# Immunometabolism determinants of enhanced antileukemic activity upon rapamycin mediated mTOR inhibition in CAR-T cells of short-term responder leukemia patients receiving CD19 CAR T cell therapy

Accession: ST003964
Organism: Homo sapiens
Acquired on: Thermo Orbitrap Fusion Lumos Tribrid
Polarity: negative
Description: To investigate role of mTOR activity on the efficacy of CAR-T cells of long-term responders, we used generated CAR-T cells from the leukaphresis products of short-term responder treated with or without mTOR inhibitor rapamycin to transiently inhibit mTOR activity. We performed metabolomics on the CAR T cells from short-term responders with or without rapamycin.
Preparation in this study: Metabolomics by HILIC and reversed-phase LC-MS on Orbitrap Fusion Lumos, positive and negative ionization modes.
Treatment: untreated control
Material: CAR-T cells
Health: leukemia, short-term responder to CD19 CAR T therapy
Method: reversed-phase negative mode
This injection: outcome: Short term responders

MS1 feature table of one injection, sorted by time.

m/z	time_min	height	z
567.7269	0.07	2.5e5	-
732.6221	0.07	2.4e5	1
194.9052	0.07	2.2e5	-
439.8080	0.07	2.2e5	1
342.8244	0.07	2.1e5	-
376.8512	0.07	2.0e5	-
550.7281	0.07	1.9e5	-
338.8402	0.07	1.9e5	-
232.9027	0.07	1.9e5	-
479.7970	0.07	1.9e5	-
704.6473	0.07	1.8e5	1
484.7710	0.07	1.8e5	-
100.9535	0.07	1.8e5	-
264.8738	0.07	1.7e5	-
187.9290	0.07	1.7e5	-
406.8106	0.07	1.7e5	1
384.8458	0.07	1.6e5	-
817.5782	0.07	1.6e5	1
621.7108	0.07	1.6e5	-
475.7802	0.07	1.6e5	-
307.8664	0.07	1.5e5	-
551.7264	0.07	1.5e5	-
385.8447	0.07	1.5e5	-
333.8672	0.07	1.4e5	-
978.4767	0.07	1.3e5	1
456.7928	0.07	1.3e5	-
478.7988	0.07	1.3e5	-
584.6957	0.07	1.2e5	1
766.6413	0.07	1.2e5	1
260.8628	0.07	1.2e5	-
353.8491	0.07	1.2e5	-
332.8685	0.07	1.1e5	-
237.8977	0.07	1.1e5	-
697.6561	0.07	1.1e5	-
150.9156	0.07	1.0e5	-
502.7609	0.07	1.0e5	-
840.5661	0.07	9.8e4	-
442.7499	0.07	9.7e4	-
294.8695	0.07	9.7e4	-
212.9159	0.07	9.4e4	-
160.9180	0.07	9.1e4	-
143.9391	0.07	8.6e4	-
201.9324	0.07	8.5e4	-
612.7483	0.07	8.3e4	-
333.8589	0.07	8.3e4	-
490.7613	0.07	8.0e4	-
101.9519	0.07	7.4e4	-
238.9156	0.07	7.4e4	-
103.9492	0.07	7.3e4	-
730.6270	0.07	7.2e4	-
676.6514	0.07	7.2e4	-
349.8670	0.08	4.1e5	-
466.8166	0.08	2.2e5	-
105.9359	0.08	2.2e5	-
620.7119	0.08	2.2e5	-
654.6784	0.08	1.2e5	-
485.7692	0.08	1.2e5	-
562.7266	0.08	1.2e5	1
398.7601	0.08	1.1e5	-
708.6567	0.08	1.1e5	-
611.6630	0.08	8.9e4	-
690.6205	0.08	8.8e4	-
296.8194	0.08	7.7e4	-
626.7033	0.08	7.6e4	-
568.7214	0.08	7.3e4	-
339.8388	0.08	7.3e4	-
416.7969	0.09	3.0e5	-
196.8943	0.09	2.9e5	-
474.7811	0.09	2.4e5	-
408.8231	0.09	1.8e5	-
402.8512	0.09	8.9e4	-
916.5139	0.09	8.3e4	1
403.8498	0.09	8.0e4	-
152.9046	0.09	7.9e4	-
348.8951	0.09	7.5e4	-
472.7607	0.10	3.5e5	1
344.8665	0.10	3.5e5	-
544.6905	0.10	1.9e5	-
618.7646	0.10	1.5e5	-
304.9091	0.10	1.0e5	-
312.8410	0.10	9.1e4	-
258.9158	0.11	5.4e5	-
546.6891	0.11	1.0e5	-
324.8349	0.12	1.6e5	-
182.8967	0.13	3.1e5	-
106.9437	0.13	2.1e5	-
298.8352	0.13	1.7e5	-
472.8337	0.13	1.7e5	-
325.8333	0.13	1.5e5	-
654.6451	0.13	1.2e5	1
146.9331	0.13	7.6e4	-
192.9287	0.14	4.4e5	-
148.9188	0.14	1.6e5	-
406.8472	0.14	1.2e5	-
436.7845	0.14	1.0e5	-
136.9098	0.16	5.0e5	-
320.8865	0.16	2.2e5	-
194.9243	0.16	2.0e5	-
362.7838	0.16	1.2e5	-
597.7218	0.17	1.7e5	1
582.7146	0.18	1.1e5	-
599.7173	0.19	6.7e5	1
443.7578	0.19	1.2e5	-
519.7782	0.19	1.0e5	1
146.9236	0.20	4.0e5	-
451.7913	0.20	2.3e5	-
138.9069	0.20	1.7e5	-
420.7896	0.20	1.5e5	-
207.9188	0.20	1.4e5	-
566.7210	0.20	7.9e4	-
603.7145	0.20	7.4e4	1
521.7737	0.21	4.7e5	-
466.7945	0.21	2.9e5	-
667.7048	0.21	2.2e5	1
263.8660	0.21	1.5e5	-
656.7151	0.21	1.4e5	-
716.6446	0.21	9.6e4	-
531.7633	0.21	9.1e4	-
457.7631	0.21	8.1e4	-
290.8538	0.22	4.7e5	-
601.7178	0.22	2.1e5	-
494.7899	0.22	2.0e5	1
452.7902	0.22	1.4e5	-
246.8638	0.22	1.2e5	-
305.8609	0.23	4.3e5	-
644.7149	0.24	1.4e5	1
455.7871	0.25	3.0e5	-
136.8629	0.25	1.9e5	-
170.8709	0.25	1.4e5	-
570.7140	0.25	1.3e5	-
523.7741	0.25	1.2e5	-
457.7834	0.25	1.2e5	1
126.8810	0.25	1.1e5	-
172.8679	0.25	1.1e5	-
461.7943	0.25	8.7e4	-
522.7752	0.25	7.5e4	-
128.8781	0.25	7.2e4	-
499.7860	0.26	1.5e5	-
375.8434	0.28	4.2e5	-
326.9034	0.28	9.1e4	-
611.7176	0.28	7.7e4	-
132.8679	0.29	6.1e5	-
134.8654	0.29	5.8e5	-
511.7920	0.30	1.3e5	-
306.8594	0.30	1.8e5	-
357.8383	0.30	8.9e4	-
496.7887	0.33	2.1e5	-
297.8273	0.34	2.4e5	-
465.7872	0.34	8.6e4	-
348.8596	0.36	1.6e5	-
144.9919	0.37	8.8e4	-
492.7711	0.37	8.7e4	-
299.8254	0.37	7.2e4	-
385.8332	0.38	1.6e5	-
294.8307	0.38	1.3e5	-
190.8886	0.38	1.3e5	-
156.8949	0.38	8.8e4	-
358.8411	0.38	8.7e4	-
441.7865	0.38	8.5e4	-
395.7807	0.38	8.4e4	-
188.8878	0.38	7.8e4	-
566.7714	0.39	1.3e5	-
502.7802	0.39	1.1e5	-
187.8889	0.39	7.4e4	-
469.7811	0.40	4.6e5	-
434.1430	0.40	1.1e5	-
467.7861	0.40	9.2e4	-
443.8311	0.40	7.6e4	-
407.7815	0.42	3.0e5	-
162.8935	0.42	1.4e5	-
615.7119	0.42	1.3e5	1
257.8565	0.43	1.0e5	-
497.7879	0.43	9.3e4	-
179.9363	0.45	1.7e5	-
274.8587	0.45	1.5e5	-
424.1144	0.45	1.1e5	1
157.8631	0.45	9.5e4	-
223.9020	0.46	1.2e5	-
252.9162	0.46	9.9e4	-
215.8684	0.47	6.6e5	-
135.9020	0.47	4.4e5	-
197.9024	0.47	4.3e5	-
217.8655	0.47	3.9e5	-
199.8991	0.47	1.7e5	-
137.8991	0.47	1.5e5	-
163.9414	0.47	1.4e5	-
660.7095	0.47	1.2e5	-
308.8574	0.47	1.1e5	-
160.8928	0.47	1.0e5	-
241.8920	0.47	1.0e5	-
159.8939	0.47	9.0e4	-
275.8796	0.48	9.6e4	-
127.8702	0.48	9.4e4	-
237.9303	0.50	2.1e5	-
118.9268	0.51	2.7e5	-
475.7686	0.51	9.3e4	-
116.9318	0.51	7.8e4	-
125.8732	0.52	1.4e5	-
208.9344	0.52	9.0e4	-
316.7787	0.53	8.3e4	-
116.9328	0.54	7.4e4	-
309.8566	0.56	5.5e5	-
209.9268	0.56	3.0e5	-
235.9402	0.56	9.0e4	-
116.9334	0.56	8.3e4	-
500.7843	0.57	3.3e5	-
311.8519	0.58	2.0e5	-
247.9624	0.58	8.6e4	-
174.8640	0.61	1.1e5	-
114.9517	0.61	7.4e4	-
217.8607	0.61	7.2e4	-
216.8536	0.63	2.8e5	-
262.8511	0.63	1.8e5	-
174.9263	0.63	1.2e5	-
130.9365	0.63	1.1e5	-
205.9358	0.64	2.3e5	-
147.9469	0.65	8.2e4	-
257.9135	0.67	2.6e5	-
353.8558	0.67	2.0e5	1
278.8531	0.67	1.4e5	-
324.8588	0.67	1.3e5	-
424.8183	0.67	1.2e5	-
173.8713	0.67	9.9e4	-
118.9268	0.68	2.7e5	-
235.9119	0.68	1.0e5	-
568.7713	0.69	7.9e4	-
311.8335	0.70	1.6e5	-
287.7758	0.71	9.0e4	-
170.9415	0.72	1.4e5	-
376.7834	0.72	7.4e4	-
315.8639	0.74	2.3e5	-
196.9411	0.74	1.3e5	-
199.9363	0.74	8.5e4	-
285.9085	0.75	4.7e5	-
378.7784	0.75	4.0e5	1
101.9412	0.75	3.8e5	-
356.8305	0.75	3.2e5	-
163.8975	0.75	2.1e5	-
119.9075	0.75	1.8e5	-
259.8559	0.75	1.6e5	-
446.7660	0.75	1.5e5	-
143.9356	0.75	1.4e5	-
488.8284	0.75	1.2e5	-
218.8535	0.75	1.0e5	-
172.9372	0.75	9.5e4	-
102.9335	0.77	1.1e5	-
418.8460	0.77	7.3e4	-
377.8439	0.78	1.2e5	-
235.9149	0.79	1.0e5	-
251.8222	0.79	9.7e4	-
350.8584	0.82	3.1e5	-
205.8397	0.82	2.0e5	-
207.8368	0.82	1.8e5	-
537.7685	0.82	1.1e5	-
208.9339	0.82	8.9e4	-
114.9342	0.83	4.6e5	-
118.9268	0.83	2.8e5	-
224.8613	0.84	1.1e5	-
200.9332	0.84	9.2e4	-
197.9402	0.85	1.2e5	-
118.9327	0.85	9.0e4	-
208.9345	0.86	7.5e4	-
102.9336	0.87	9.5e4	-
229.8743	0.88	1.4e5	-
132.9235	0.89	4.6e5	-
134.8947	0.89	2.5e5	-
347.8364	0.89	1.4e5	1
136.8917	0.89	8.3e4	-
308.9053	0.90	1.5e5	1
265.8772	0.90	1.2e5	-
349.9065	0.90	9.7e4	-
580.8143	0.90	8.5e4	1
321.9117	0.90	8.5e4	-
114.9887	0.90	7.8e4	-
230.9090	0.91	5.7e5	1
466.8339	0.91	5.7e5	1
389.8864	0.91	4.8e5	1
304.9090	0.91	4.7e5	1
148.9498	0.91	2.4e5	1
386.9393	0.91	2.2e5	1
375.8312	0.91	1.7e5	1
421.8377	0.91	1.6e5	1
312.9169	0.91	1.5e5	1
353.8834	0.91	1.5e5	1
273.9107	0.91	1.3e5	-
246.9596	0.91	1.3e5	-
184.9034	0.91	1.1e5	1
420.8894	0.91	1.0e5	-
503.8668	0.91	9.9e4	1
262.9300	0.91	9.7e4	-
101.9338	0.91	9.3e4	-
418.8901	0.91	8.7e4	1
102.9887	0.91	8.5e4	-
405.8641	0.91	8.5e4	-
470.8109	0.91	8.2e4	-
402.9167	0.91	7.9e4	1
464.8386	0.91	7.7e4	-
492.7585	0.91	7.7e4	-
288.9365	0.92	3.4e5	1
246.8864	0.92	8.2e4	-
206.9727	0.93	4.2e5	-
457.8741	0.93	1.5e5	1
534.8213	0.93	1.3e5	1
314.8508	0.93	1.2e5	-
146.9611	0.93	7.7e4	-
420.8412	0.94	6.4e5	-
343.8935	0.94	5.0e5	-
178.9778	0.94	3.3e5	-
408.9340	0.94	2.1e5	-
152.9255	0.94	1.9e5	-
340.9463	0.94	1.5e5	-
108.9356	0.94	1.5e5	-
602.8091	0.94	1.4e5	1
298.8964	0.94	1.3e5	-
154.9237	0.94	1.0e5	-
525.8610	0.94	9.6e4	-
489.8255	0.94	8.5e4	-
488.8285	0.95	4.9e5	-
303.9133	0.95	4.2e5	-
411.8811	0.95	3.3e5	-
329.8385	0.95	3.3e5	-
136.8629	0.95	2.7e5	-
479.8682	0.95	2.4e5	-
397.8259	0.95	2.3e5	-
242.9435	0.95	2.3e5	-
320.8783	0.95	1.6e5	-
260.9162	0.95	1.4e5	-
514.7532	0.95	1.3e5	-
485.8813	0.95	1.0e5	-
256.8463	0.95	9.2e4	-
275.9185	0.95	8.3e4	-
299.9192	0.95	8.1e4	-
184.9160	0.96	5.1e5	-
326.9035	0.96	4.1e5	-
328.9039	0.96	3.7e5	-
624.8035	0.96	3.6e5	-
556.8156	0.96	3.5e5	-
258.9158	0.96	2.6e5	-
378.9175	0.96	2.5e5	-
692.7909	0.96	2.0e5	-
334.9113	0.96	2.0e5	-
252.9034	0.96	1.6e5	-
121.0444	0.96	1.1e5	-
343.9061	0.96	9.4e4	-
478.8479	0.97	6.6e5	-
396.8913	0.97	6.4e5	-
634.8911	0.97	5.5e5	-
501.8630	0.97	5.1e5	-
702.8782	0.97	4.1e5	-
462.8785	0.97	4.0e5	-
433.8758	0.97	3.8e5	-
598.8536	0.97	3.6e5	-
274.8852	0.97	3.6e5	-
333.8981	0.97	3.5e5	-
530.8659	0.97	3.4e5	-
401.8856	0.97	3.1e5	-
320.8909	0.97	3.0e5	-
582.8798	0.97	2.9e5	-
464.8789	0.97	2.9e5	-
637.8381	0.97	2.7e5	-
600.8540	0.97	2.6e5	-
532.8660	0.97	2.6e5	-
374.9065	0.97	2.5e5	-
650.8676	0.97	2.4e5	-
238.9317	0.97	2.4e5	-
514.8923	0.97	2.4e5	-
469.8728	0.97	2.3e5	-
537.8602	0.97	2.2e5	-
398.8868	0.97	2.1e5	-
668.8414	0.97	2.1e5	-
297.9007	0.97	1.9e5	-
402.8989	0.97	1.7e5	-
605.8480	0.97	1.4e5	-
393.8937	0.97	1.4e5	-
369.9056	0.97	1.3e5	-
403.8837	0.97	1.3e5	-
494.8210	0.97	1.3e5	-
308.9164	0.97	1.0e5	-
367.9065	0.97	9.1e4	-
711.8373	0.99	6.8e5	-
779.8236	0.99	5.5e5	-
546.8355	0.99	5.4e5	-
200.9653	0.99	5.2e5	-
614.8236	0.99	5.2e5	-
578.8693	0.99	4.1e5	-
510.8817	0.99	3.7e5	-
682.8112	0.99	3.6e5	-
569.8500	0.99	3.3e5	-
886.7737	0.99	3.3e5	-
666.8413	0.99	3.2e5	-
847.8092	0.99	3.2e5	-
750.7985	0.99	3.2e5	-
446.9039	0.99	3.1e5	-
442.8945	0.99	3.1e5	-
306.9194	0.99	2.9e5	-
734.8281	0.99	2.5e5	-
818.7863	0.99	2.5e5	-
312.9429	0.99	2.1e5	-
802.8158	0.99	2.0e5	-
580.8652	0.99	1.7e5	-
